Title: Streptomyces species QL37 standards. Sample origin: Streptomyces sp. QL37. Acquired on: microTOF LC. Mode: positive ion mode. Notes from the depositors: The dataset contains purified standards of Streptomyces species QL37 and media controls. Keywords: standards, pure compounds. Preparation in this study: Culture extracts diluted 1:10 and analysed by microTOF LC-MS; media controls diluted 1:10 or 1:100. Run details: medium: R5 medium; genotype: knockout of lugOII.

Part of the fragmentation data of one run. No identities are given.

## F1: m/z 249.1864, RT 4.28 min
249.1858 / 100, 233.1405 / 3, 194.1256 / 11, 193.1235 / 60, 177.0861 / 2, 175.1168 / 3, 138.0596 / 2, 137.0572 / 25, 135.0712 / 3, 133.0583 / 3, 119.0544 / 2

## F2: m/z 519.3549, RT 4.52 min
475.3339 / 4, 474.3305 / 10, 457.3090 / 4, 456.3221 / 3, 356.2619 / 2, 347.2811 / 2, 346.2816 / 13, 345.2914 / 22, 330.2700 / 2, 329.2679 / 19, 328.2652 / 100, 310.2562 / 4, 146.0587 / 8

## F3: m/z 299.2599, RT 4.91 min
299.2623 / 100, 283.2682 / 32, 282.2729 / 26, 244.2487 / 17, 243.2305 / 15, 243.0660 / 5, 121.0958 / 5, 95.0816 / 22

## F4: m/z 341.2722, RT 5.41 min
341.2686 / 100, 339.2879 / 60, 338.2648 / 6, 327.2855 / 15, 283.2840 / 6, 282.2837 / 12, 243.2213 / 8, 226.2316 / 10, 225.2260 / 12, 149.1317 / 8, 123.1043 / 6, 121.1037 / 8, 120.0452 / 6, 119.0806 / 9, 109.0946 / 9, 107.0813 / 6, 95.0833 / 39, 93.0669 / 9

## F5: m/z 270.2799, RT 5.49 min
270.2816 / 100, 251.2325 / 1, 234.2276 / 1, 233.2309 / 3, 200.1944 / 1, 186.1828 / 1, 177.1647 / 2, 158.1425 / 1, 149.1298 / 3, 139.1115 / 1, 138.0820 / 1, 136.0742 / 6, 135.1165 / 8, 133.0950 / 2, 130.1177 / 2, 126.0988 / 1, 125.0904 / 3, 123.1123 / 3, 121.1010 / 8, 116.1046 / 3, 111.0839 / 4, 110.1069 / 1, 109.0991 / 5, 108.0843 / 1, 107.0843 / 9, 105.0615 / 2, 103.0672 / 1, 102.0884 / 3, 98.1021 / 1, 97.0673 / 10, 96.0920 / 1, 95.0819 / 9, 94.0732 / 3, 93.0679 / 9, 91.0485 / 9, 88.0734 / 3

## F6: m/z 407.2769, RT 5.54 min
407.2739 / 100, 387.3179 / 1, 369.2888 / 2, 367.2831 / 2, 347.2457 / 2, 337.1921 / 2, 327.2911 / 6, 326.2877 / 2, 325.2774 / 11, 288.0551 / 2, 155.0813 / 2, 137.0760 / 1, 136.0719 / 2, 121.0996 / 2, 120.0798 / 2, 91.0528 / 1

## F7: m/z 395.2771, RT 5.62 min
395.2769 / 100, 350.2735 / 3, 335.2581 / 8, 320.2693 / 3, 315.2773 / 5, 314.2781 / 14, 313.2753 / 27, 282.2650 / 5, 257.2517 / 3, 174.9980 / 3, 142.1175 / 5, 132.0966 / 7, 95.0842 / 4

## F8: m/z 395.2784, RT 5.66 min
395.2788 / 100, 393.2978 / 35, 392.3260 / 3, 362.2674 / 4, 335.2571 / 4, 314.2727 / 3, 313.2764 / 17, 257.2397 / 5, 111.0701 / 3

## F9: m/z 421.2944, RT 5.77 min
421.2944 / 100, 419.3203 / 7, 418.3096 / 8, 381.2943 / 4, 365.3445 / 4, 341.2823 / 9, 340.2899 / 5, 339.2887 / 8, 319.1792 / 4, 285.3035 / 8, 284.2989 / 55, 251.0615 / 4, 149.1186 / 3, 136.0744 / 6, 135.1098 / 3, 111.1157 / 7, 95.0919 / 3, 92.0538 / 5, 91.0506 / 8

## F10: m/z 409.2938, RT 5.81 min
409.2954 / 100, 371.2957 / 4, 362.3059 / 3, 361.2838 / 8, 360.2856 / 5, 329.2614 / 23, 328.2604 / 21, 327.2859 / 16, 254.2698 / 3, 215.1975 / 4, 174.9848 / 5, 154.9864 / 5, 116.9805 / 5

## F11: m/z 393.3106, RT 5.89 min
377.2877 / 5, 376.2857 / 18, 349.2932 / 11, 348.2908 / 46, 336.2820 / 3, 335.2802 / 21, 334.2758 / 84, 331.2821 / 4, 330.2827 / 13, 320.2973 / 5, 316.2676 / 3, 307.2831 / 3, 306.2838 / 15, 305.3033 / 19, 304.3014 / 100, 302.2852 / 6, 288.2699 / 4, 278.2859 / 6, 265.2518 / 4, 247.2444 / 2, 125.0448 / 4, 124.0384 / 67, 112.0370 / 4, 110.0558 / 3, 106.0260 / 8

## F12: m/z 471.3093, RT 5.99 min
471.3127 / 100, 469.3741 / 11, 468.3963 / 12, 467.3896 / 4, 429.2851 / 7, 427.3066 / 9, 327.2849 / 15, 319.0872 / 4, 314.2804 / 17, 313.2722 / 45, 299.2430 / 4, 216.1281 / 6, 153.0644 / 7, 135.0733 / 5

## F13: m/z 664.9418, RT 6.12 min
664.9408 / 100, 663.2928 / 1, 662.7767 / 1, 662.4869 / 1, 661.9631 / 2, 661.4630 / 2, 657.3801 / 1, 628.7350 / 1, 583.3371 / 1, 525.4799 / 3, 524.4749 / 7, 523.4746 / 19, 463.2486 / 1, 421.2602 / 1, 395.3302 / 1, 341.3536 / 1, 336.2476 / 1, 299.2563 / 1, 290.3102 / 1, 268.2636 / 1, 255.2522 / 1, 251.1577 / 1, 219.1428 / 1, 188.1022 / 1, 161.1149 / 1, 151.1465 / 1, 124.0840 / 1, 117.0881 / 1, 109.0998 / 1, 101.0825 / 1, 94.0685 / 1

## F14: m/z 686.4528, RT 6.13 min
686.4508 / 100, 684.5644 / 5, 684.4575 / 6, 683.7833 / 4, 683.4663 / 6, 671.4579 / 4, 667.5580 / 8, 655.4124 / 3, 577.8854 / 3, 559.3300 / 3, 549.4843 / 21, 512.8145 / 3, 493.9829 / 3, 489.3222 / 5, 444.2151 / 3, 441.3320 / 3, 434.2436 / 3, 433.2532 / 6, 425.3599 / 3, 378.2251 / 3, 371.2118 / 3, 353.2912 / 4, 352.2813 / 3, 283.0909 / 3, 242.2729 / 3, 232.1392 / 3, 221.1348 / 4, 196.0804 / 4, 195.0845 / 9, 144.0757 / 3, 115.0740 / 4, 108.0800 / 3, 103.0686 / 4, 97.0904 / 3, 95.0725 / 3, 87.0486 / 3

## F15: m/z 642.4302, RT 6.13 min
642.4282 / 100, 640.9167 / 3, 640.7709 / 2, 640.5516 / 5, 640.3610 / 81, 639.7582 / 3, 639.5547 / 9, 639.3557 / 3, 638.5448 / 5, 514.2560 / 2, 513.2617 / 8, 511.2941 / 2, 457.1930 / 2, 433.2531 / 2, 421.2430 / 2, 397.3332 / 2, 396.3420 / 3, 379.3327 / 3, 378.3192 / 2, 377.3162 / 2, 370.3065 / 3, 369.3161 / 2, 357.3227 / 2, 353.2975 / 2, 352.2964 / 2, 335.2323 / 2, 134.0604 / 4, 133.0887 / 3, 128.1059 / 4, 126.0901 / 3, 117.0759 / 2, 115.0863 / 5

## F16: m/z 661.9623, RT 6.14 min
660.3108 / 3, 659.5122 / 11, 658.4861 / 4, 647.0201 / 4, 621.3781 / 3, 620.3799 / 3, 619.3817 / 13, 618.3756 / 35, 617.3734 / 4, 607.4092 / 4, 577.3965 / 4, 576.8926 / 13, 576.3890 / 5, 559.1340 / 4, 558.4764 / 3, 529.8597 / 3, 524.4631 / 19, 523.4719 / 100, 517.3353 / 4, 461.2635 / 3, 419.2940 / 5, 391.3274 / 5, 389.2790 / 3, 343.7451 / 4, 331.2101 / 5, 331.0671 / 4, 255.1428 / 6, 219.1584 / 6, 210.1179 / 4, 209.1423 / 5, 201.1190 / 4, 185.1267 / 4, 128.1078 / 40, 117.0906 / 5, 116.0881 / 5, 115.0838 / 3

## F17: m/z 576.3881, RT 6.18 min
576.3892 / 100, 574.4360 / 12, 573.3885 / 5, 573.1248 / 3, 559.0739 / 4, 557.3787 / 4, 505.2760 / 4, 379.1596 / 3, 377.1752 / 3, 353.2609 / 3, 352.2518 / 3, 333.1731 / 3, 313.2848 / 3, 299.2696 / 3, 293.1624 / 4, 275.1626 / 4, 274.1581 / 3, 251.1945 / 3, 246.1605 / 3, 245.1546 / 7, 242.2932 / 3, 231.1168 / 3, 229.1415 / 3, 147.1072 / 3

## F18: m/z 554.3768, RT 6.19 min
554.3768 / 100, 552.4285 / 4, 551.4229 / 8, 551.2734 / 3, 550.4186 / 5, 536.4590 / 5, 519.4308 / 3, 512.2984 / 7, 511.2957 / 18, 459.7857 / 4, 287.1627 / 3, 271.1966 / 3, 133.0771 / 3, 121.1027 / 3

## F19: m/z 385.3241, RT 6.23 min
385.3184 / 39, 383.2955 / 27, 382.2791 / 100, 338.3380 / 3, 333.3611 / 2, 314.3576 / 2, 127.0391 / 8, 126.0373 / 56, 109.0963 / 3, 99.0254 / 5, 95.0803 / 4

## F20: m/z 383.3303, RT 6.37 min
383.3297 / 100, 381.3210 / 29, 380.3499 / 6, 365.3145 / 5, 338.3264 / 5, 333.3492 / 7, 331.3441 / 6, 277.2977 / 8, 273.2335 / 7, 249.2520 / 11, 247.2436 / 8, 217.1576 / 5, 145.0375 / 7, 137.1323 / 11, 126.0339 / 8, 123.1147 / 11, 109.0976 / 12, 95.0829 / 10

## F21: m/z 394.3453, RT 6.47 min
394.3470 / 100, 392.1935 / 3, 391.3141 / 6, 391.2055 / 6, 348.0653 / 3, 322.2458 / 8, 134.0933 / 14, 111.1091 / 5, 109.0992 / 3

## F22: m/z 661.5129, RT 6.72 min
661.5148 / 100, 659.9363 / 6, 659.5029 / 19, 658.7908 / 3, 658.4452 / 5, 658.1281 / 3, 643.5035 / 2, 640.4561 / 2, 624.4500 / 2, 593.4974 / 1, 541.3303 / 3, 520.4500 / 2, 519.4352 / 7, 504.3355 / 2, 451.2994 / 2, 438.2912 / 2, 434.2996 / 3, 433.3059 / 7, 432.2903 / 2, 431.2951 / 5, 421.2899 / 2, 420.2885 / 10, 419.2924 / 28, 417.2729 / 2, 408.2512 / 4, 273.1848 / 2, 209.0505 / 3, 183.0748 / 7, 166.0504 / 1, 137.0627 / 2

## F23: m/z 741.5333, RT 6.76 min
741.5358 / 100, 739.4921 / 8, 739.2953 / 2, 739.0936 / 2, 724.5391 / 6, 723.5325 / 13, 722.2327 / 3, 721.9498 / 2, 711.8055 / 2, 695.4330 / 2, 679.5508 / 4, 613.4025 / 2, 612.3501 / 2, 605.4053 / 3, 520.4386 / 11, 519.4380 / 17, 518.4647 / 2, 513.3376 / 4, 505.3259 / 2, 500.3097 / 9, 499.3159 / 24, 485.2856 / 3, 482.3159 / 3, 481.3057 / 4, 475.2974 / 2, 413.2759 / 2, 374.2751 / 2, 299.2495 / 2, 295.2250 / 2, 264.1126 / 2, 263.1022 / 6, 245.0893 / 3, 218.0808 / 4, 217.0962 / 13, 205.0423 / 2, 199.0844 / 2

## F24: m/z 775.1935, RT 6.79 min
775.1903 / 100, 773.5518 / 11, 773.1938 / 7, 772.8516 / 6, 772.5089 / 8, 772.3279 / 8, 771.9433 / 14, 771.7192 / 11, 771.5305 / 16, 771.3177 / 9, 743.0424 / 6, 740.3115 / 6, 724.4728 / 6, 723.4885 / 8, 651.4258 / 6, 645.4153 / 6, 642.4254 / 6, 621.4159 / 7, 613.4155 / 7, 605.4637 / 9, 593.3919 / 7, 570.8802 / 6, 563.3681 / 10, 519.8333 / 8, 517.8486 / 6, 482.3059 / 7, 476.0034 / 6, 475.3023 / 6, 468.3109 / 8, 453.2824 / 6, 447.2865 / 7, 331.2104 / 6, 317.2108 / 6, 295.2106 / 6, 220.1594 / 6, 219.1516 / 7

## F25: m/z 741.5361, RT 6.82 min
741.5350 / 100, 739.6939 / 10, 739.2838 / 12, 739.1061 / 10, 738.9593 / 8, 738.5440 / 10, 737.6315 / 7, 724.5328 / 17, 723.5190 / 14, 718.4921 / 9, 710.4796 / 12, 700.9721 / 7, 695.4701 / 8, 677.9550 / 10, 671.9281 / 9, 663.4470 / 11, 628.4103 / 13, 626.4395 / 10, 620.9195 / 7, 619.4199 / 9, 598.3916 / 8, 584.3764 / 8, 573.4549 / 10, 548.3580 / 9, 539.3432 / 9, 520.4193 / 9, 519.4399 / 28, 501.3208 / 32, 500.3206 / 9, 499.3159 / 29, 481.3026 / 15, 476.7822 / 10, 316.8772 / 9, 265.2353 / 10, 218.0838 / 9, 217.0976 / 10

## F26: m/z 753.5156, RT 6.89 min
753.5129 / 100, 751.9109 / 8, 751.6987 / 6, 751.5109 / 16, 751.3106 / 20, 751.1102 / 29, 750.9120 / 23, 750.7103 / 27, 750.4973 / 15, 750.2778 / 15, 750.0356 / 6, 711.7162 / 6, 709.4901 / 4, 708.9529 / 7, 687.5134 / 7, 678.6868 / 5, 663.1693 / 5, 659.4350 / 4, 649.4261 / 16, 635.4249 / 6, 577.4836 / 9, 525.3164 / 6, 512.3003 / 5, 511.2873 / 27, 498.2690 / 8, 497.2734 / 38, 483.2998 / 11, 475.2908 / 8, 460.9684 / 5, 453.2893 / 6, 429.2734 / 5, 424.2960 / 6, 409.2630 / 5, 225.2195 / 5, 213.1256 / 7, 141.0108 / 5

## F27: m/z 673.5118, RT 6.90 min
673.5117 / 63, 671.9265 / 5, 671.5185 / 7, 670.5129 / 7, 669.9233 / 2, 669.5031 / 2, 658.5168 / 2, 657.5266 / 2, 652.4647 / 4, 631.3907 / 5, 606.9125 / 3, 534.4488 / 4, 533.4575 / 21, 519.8674 / 3, 451.3012 / 2, 445.2940 / 7, 441.3047 / 3, 436.2981 / 2, 435.2924 / 4, 434.3031 / 17, 433.3029 / 100, 432.3005 / 6, 431.2924 / 59, 429.3221 / 3, 428.2920 / 3, 427.2967 / 6, 420.3011 / 4, 419.2960 / 11, 415.2812 / 4, 405.3168 / 6, 387.3069 / 5, 326.2778 / 2, 209.0615 / 4, 183.0711 / 13, 177.0932 / 3, 137.0678 / 14

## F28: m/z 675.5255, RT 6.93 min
675.5254 / 100, 673.5110 / 88, 671.5684 / 5, 657.4911 / 5, 631.3826 / 4, 630.5203 / 3, 629.5457 / 3, 533.4614 / 3, 497.3221 / 4, 482.3243 / 5, 447.3085 / 4, 445.3020 / 4, 437.3368 / 9, 435.3394 / 3, 434.3109 / 7, 433.2989 / 25, 432.2898 / 6, 431.2886 / 24, 430.2981 / 4, 429.3039 / 3, 419.2947 / 13, 226.1196 / 5, 201.1230 / 10, 183.0771 / 7, 137.0661 / 6, 115.0752 / 3

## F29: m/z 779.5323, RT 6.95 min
779.5309 / 100, 777.5367 / 12, 776.9362 / 4, 776.5133 / 13, 776.0414 / 9, 775.7803 / 9, 775.5489 / 7, 767.5358 / 4, 742.1179 / 4, 738.5110 / 5, 694.9890 / 4, 665.4432 / 4, 649.9303 / 4, 633.4258 / 3, 613.4000 / 4, 606.4047 / 4, 603.4857 / 4, 591.8967 / 3, 575.3856 / 4, 564.3671 / 3, 540.8593 / 5, 535.3167 / 5, 532.3540 / 4, 526.3440 / 4, 523.2844 / 3, 511.2850 / 4, 497.3043 / 3, 495.3084 / 3, 482.3120 / 10, 467.3095 / 3, 453.2903 / 4, 447.2865 / 4, 417.2741 / 6, 389.2475 / 3, 366.2338 / 4, 331.2152 / 4

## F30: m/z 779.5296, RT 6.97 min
779.5279 / 100, 777.5438 / 3, 777.2829 / 3, 777.0972 / 3, 776.7205 / 5, 776.5273 / 9, 776.2947 / 6, 776.0309 / 5, 775.7935 / 11, 767.4879 / 3, 742.1003 / 3, 736.9834 / 3, 736.7415 / 6, 734.6708 / 3, 679.9622 / 3, 679.4569 / 3, 671.9675 / 4, 665.4406 / 3, 643.5016 / 3, 635.4131 / 3, 628.4245 / 3, 613.4144 / 3, 606.3887 / 4, 591.3905 / 3, 590.9045 / 3, 577.3611 / 3, 562.8670 / 4, 562.3686 / 3, 553.3820 / 3, 540.3602 / 3, 492.3274 / 4, 491.3108 / 3, 482.3175 / 4, 219.1419 / 4, 186.1341 / 3, 179.1149 / 4
